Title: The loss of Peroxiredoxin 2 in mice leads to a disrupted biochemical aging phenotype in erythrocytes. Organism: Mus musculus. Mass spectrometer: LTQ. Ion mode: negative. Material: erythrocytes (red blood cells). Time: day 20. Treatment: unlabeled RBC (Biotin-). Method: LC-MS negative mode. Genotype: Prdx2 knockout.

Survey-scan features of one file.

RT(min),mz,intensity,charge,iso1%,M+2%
5.42,426.3,8.6e3,-,-,-
5.42,463.6,8.4e3,-,-,-
5.42,639.0,7.9e3,-,-,-
5.42,388.1,7.0e3,-,-,-
5.42,664.1,6.1e3,-,-,-
5.42,504.5,5.9e3,-,-,-
5.43,363.1,1.3e4,-,-,-
5.43,464.4,1.2e4,-,-,-
5.43,138.2,1.0e4,-,-,-
5.43,624.8,1.0e4,-,-,-
5.43,535.0,7.1e3,-,-,-
5.43,246.2,6.6e3,-,-,-
5.43,493.4,6.5e3,-,-,-
5.43,672.7,5.0e3,-,-,-
5.43,742.4,3.1e3,-,-,-
5.43,524.6,2.9e3,-,-,-
5.44,810.5,1.6e4,-,-,-
5.44,376.8,1.3e4,-,-,-
5.44,592.5,1.2e4,-,-,-
5.44,546.4,1.1e4,-,-,-
5.44,515.3,8.0e3,-,-,-
5.44,678.7,7.4e3,-,-,-
5.44,695.3,6.7e3,-,-,-
5.44,440.4,1.6e4,-,-,-
5.44,431.4,1.0e4,-,-,-
5.44,433.3,8.7e3,-,-,-
5.44,449.3,7.9e3,-,-,-
5.44,722.6,7.3e3,-,-,-
5.44,721.8,7.3e3,-,-,-
5.45,571.4,1.6e4,-,-,-
5.45,367.4,1.5e4,-,-,-
5.45,820.4,1.2e4,-,-,-
5.45,622.0,8.7e3,-,-,-
5.45,452.4,8.3e3,-,-,-
5.45,858.1,8.0e3,-,-,-
5.45,819.5,7.7e3,-,-,-
5.45,497.4,7.0e3,-,-,-
5.45,665.6,6.5e3,1,54,-
5.45,224.2,6.1e3,-,-,-
5.45,669.2,3.1e3,-,-,-
